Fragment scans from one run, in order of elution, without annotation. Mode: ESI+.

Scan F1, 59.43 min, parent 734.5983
<184.0299, 999>; <611.6696, 341>; <589.7089, 287>; <294.3178, 182>; <610.8615, 56>; <715.6606, 47>; <551.7529, 46>

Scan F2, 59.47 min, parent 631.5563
<631.5566, 999>; <95.0844, 460>; <109.0998, 347>; <135.1149, 300>; <121.0995, 288>; <97.1000, 283>; <265.2490, 219>; <293.2797, 206>; <123.1152, 172>; <111.1154, 171>; <149.1303, 164>; <107.0841, 93>; <247.2385, 91>; <93.0687, 86>; <163.1460, 85>; <275.2694, 79>; <137.1306, 72>; <151.1459, 48>; <165.1614, 38>; <153.1252, 36>; <177.1612, 29>; <125.1307, 25>; <191.1765, 25>; <113.0946, 25>; <111.0791, 23>; <167.1404, 23>; <179.1768, 22>; <264.2647, 21>; <139.1097, 20>; <141.1254, 20>

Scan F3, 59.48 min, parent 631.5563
<631.5609, 999>; <293.2465, 297>; <265.2140, 238>; <349.3128, 148>; <557.5746, 121>; <321.2376, 58>; <275.1960, 57>; <247.2141, 48>; <575.5502, 23>; <135.0034, 19>; <149.0521, 18>; <193.1716, 14>; <331.2888, 13>; <165.1469, 13>

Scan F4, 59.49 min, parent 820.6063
<761.5647, 999>; <183.9627, 576>; <679.6093, 201>; <552.4629, 60>; <637.6884, 57>; <762.2852, 43>

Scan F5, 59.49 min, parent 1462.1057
<184.0705, 999>; <1263.1123, 210>; <1297.8916, 128>; <1263.3840, 107>; <605.5446, 86>; <185.0738, 78>; <1269.1703, 76>; <1311.9781, 57>; <1234.2985, 51>; <987.4144, 50>; <966.7299, 50>; <735.0547, 49>; <1356.2122, 49>; <209.7518, 49>; <426.8825, 48>; <844.2202, 46>; <206.9670, 46>; <862.2949, 45>; <736.5916, 45>; <403.8287, 45>; <555.1529, 45>; <829.8738, 44>; <404.3533, 43>; <419.8010, 43>; <515.2788, 42>; <1186.2117, 42>

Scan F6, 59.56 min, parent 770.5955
<184.0013, 999>; <711.6838, 642>; <490.5053, 188>; <502.4709, 118>; <712.5887, 115>; <589.6880, 100>; <646.6109, 91>; <590.5989, 88>; <504.2530, 78>; <608.5986, 67>

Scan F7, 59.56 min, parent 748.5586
<184.0150, 999>; <607.6151, 595>; <185.0323, 200>; <606.7464, 107>; <186.1011, 65>; <605.6360, 54>

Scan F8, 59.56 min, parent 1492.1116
<746.6292, 999>; <772.5853, 387>; <720.6099, 288>; <605.6086, 157>; <760.6305, 123>; <745.6711, 113>; <747.6870, 103>; <929.7267, 85>; <773.6501, 79>; <744.7156, 63>; <786.7595, 60>; <719.7130, 53>; <1433.2489, 46>; <734.6627, 42>; <721.6613, 40>

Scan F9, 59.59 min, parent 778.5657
<387.2841, 999>; <392.2870, 227>; <294.3109, 163>; <184.0706, 126>; <119.0838, 87>; <95.0844, 82>; <93.0686, 66>; <146.9796, 64>; <91.0529, 64>; <107.0841, 63>; <133.0992, 62>; <131.0836, 51>; <121.0996, 43>; <105.0683, 42>

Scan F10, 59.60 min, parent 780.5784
<146.9796, 999>; <721.5045, 615>; <184.0704, 371>; <391.3145, 269>; <388.2872, 233>; <639.5631, 183>; <293.2797, 172>; <575.5382, 135>; <95.0842, 129>; <387.2832, 113>; <389.2909, 100>; <109.0996, 97>; <597.5238, 91>; <121.0995, 80>; <135.1146, 72>; <107.0841, 61>; <93.0686, 60>; <392.2880, 57>; <264.2639, 52>; <105.0686, 43>; <356.2917, 42>; <393.2916, 41>; <97.0999, 40>

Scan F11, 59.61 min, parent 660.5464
<339.2845, 999>; <95.0843, 299>; <121.0995, 248>; <109.0997, 243>; <269.2227, 185>; <97.0998, 183>; <135.1149, 161>; <203.1766, 149>; <361.2716, 127>; <265.2465, 115>; <123.1152, 94>; <149.1300, 90>; <287.2327, 89>; <119.0837, 85>; <93.0689, 85>; <107.0841, 72>; <266.2500, 67>; <133.0996, 65>; <131.0846, 63>; <141.1263, 59>; <137.8336, 57>; <171.1143, 56>; <575.0891, 55>; <111.1159, 54>; <657.4099, 54>; <536.9668, 52>; <450.0014, 49>; <130.1692, 48>; <99.9901, 47>; <472.4953, 47>; <389.0386, 44>; <250.3111, 44>

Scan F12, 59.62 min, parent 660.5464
<321.3355, 999>; <642.8475, 693>; <377.3131, 494>; <378.3224, 415>; <585.7330, 390>; <247.2708, 238>; <322.3682, 232>; <586.5645, 212>; <303.3011, 188>; <266.3147, 171>; <307.3105, 150>; <388.3856, 127>; <151.1295, 119>; <264.2946, 114>; <550.6444, 108>; <632.4495, 104>; <301.3193, 97>; <204.0334, 96>; <149.0779, 94>; <234.2550, 94>; <568.5330, 91>; <146.1340, 80>; <616.2992, 76>; <165.1469, 69>; <267.7530, 62>; <209.2227, 61>; <344.3051, 57>; <201.1821, 56>; <177.1707, 55>; <349.2179, 52>; <381.3660, 48>; <650.6735, 46>; <651.9668, 41>

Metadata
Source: Homo sapiens
Instrument: LTQ Orbitrap Velos
Sample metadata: material: cultured lung cells, lipid extract; strain: Calu-3; extract: MPLEx chloroform/methanol, organic phase (lipids); method: lipidomics LC-MS/MS, positive mode, C18 column, LTQ Orbitrap Velos; treatment: pandemic H1N1 influenza virus (Cal04); time: 36 h
Dataset: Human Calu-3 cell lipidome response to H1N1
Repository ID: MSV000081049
